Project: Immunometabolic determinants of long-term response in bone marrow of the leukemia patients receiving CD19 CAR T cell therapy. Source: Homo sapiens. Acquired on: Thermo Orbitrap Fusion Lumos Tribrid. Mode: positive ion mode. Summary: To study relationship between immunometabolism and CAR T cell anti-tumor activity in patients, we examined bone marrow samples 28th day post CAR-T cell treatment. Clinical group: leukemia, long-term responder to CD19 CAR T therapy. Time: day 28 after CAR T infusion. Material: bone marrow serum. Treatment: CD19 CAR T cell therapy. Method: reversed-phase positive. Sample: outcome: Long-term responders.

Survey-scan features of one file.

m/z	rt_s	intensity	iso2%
371.2274	385	2.7e6	-
393.2095	385	2.4e6	-
257.1624	385	1.1e6	-
601.7891	385	6.8e5	-
373.0509	386	1.4e6	-
181.5549	386	1.2e6	-
248.0918	386	1.2e6	-
247.1079	386	9.6e5	-
136.0757	386	8.8e5	-
129.0658	386	8.8e5	-
327.0456	386	7.2e5	-
364.0355	386	1.2e6	-
309.0826	386	7.1e5	-
160.1332	387	5.0e6	-
402.2337	387	3.8e6	-
194.0788	387	2.9e6	-
252.0347	387	2.1e6	-
114.1277	387	2.0e6	-
154.0863	387	1.2e6	-
608.6435	387	1.1e6	-
489.2456	387	9.4e5	-
651.6574	387	8.5e5	-
385.2071	387	8.4e5	-
407.1890	387	8.3e5	-
138.0913	388	7.1e5	-
126.1364	389	9.8e5	-
652.3386	389	8.5e5	-
319.1653	389	4.8e6	-
130.0079	389	9.3e5	-
749.3824	390	2.7e6	11
456.2018	390	1.5e6	-
416.2129	390	1.3e6	-
539.5579	390	9.4e5	-
415.2539	391	2.0e6	-
215.1254	391	1.7e6	-
437.2358	391	1.1e6	-
140.9820	391	7.5e5	-
267.1803	391	7.1e5	-
773.3142	392	5.4e6	-
202.2165	392	3.4e6	-
143.0396	392	1.1e6	-
988.7499	393	4.5e6	-
988.4991	393	4.3e6	-
113.9636	393	2.1e6	-
989.2510	393	2.1e6	-
988.2484	393	2.1e6	-
125.9862	393	1.5e6	-
279.1703	393	1.1e6	-
712.0150	393	1.0e6	-
130.0079	393	9.5e5	-
711.8478	393	8.4e5	-
854.2157	393	6.8e5	-
178.2872	393	6.8e5	-
446.2598	394	2.7e6	-
200.2009	394	1.6e6	-
539.2744	394	1.2e6	-
539.0237	394	9.9e5	-
718.3621	394	8.6e5	-
759.8443	394	2.5e6	-
702.1777	395	5.7e6	-
843.2126	395	5.5e6	-
842.4110	395	3.8e6	-
602.2968	395	2.7e6	-
602.1538	395	2.4e6	-
602.4401	395	2.1e6	-
1053.2628	395	2.0e6	-
1053.0125	395	1.7e6	-
602.5832	395	1.2e6	-
1053.7636	395	1.2e6	-
1052.7615	395	8.7e5	-
602.0105	395	8.3e5	-
178.2898	395	7.2e5	-
602.7264	395	6.8e5	-
1091.4264	396	4.0e6	15
546.2176	396	1.8e6	-
169.9773	396	1.3e6	-
126.0913	396	1.3e6	-
125.9862	396	1.2e6	-
128.9507	397	1.4e6	-
460.2390	397	1.0e6	-
456.2130	397	7.5e5	-
565.1910	397	7.3e5	-
577.1812	397	6.8e5	-
459.2801	397	1.8e6	-
126.1364	397	1.1e6	-
481.2618	397	9.4e5	-
243.1228	398	1.5e6	-
560.1146	398	8.5e5	-
283.1153	398	8.4e5	-
141.9586	398	8.1e5	-
183.1017	398	7.5e5	-
676.3276	398	1.6e6	-
606.1818	398	7.8e5	-
134.0600	399	4.7e6	-
811.5916	399	1.9e6	-
811.3915	399	1.6e6	-
676.4945	399	1.6e6	-
811.7925	399	1.4e6	-
676.8285	399	9.2e5	-
811.1905	399	7.8e5	-
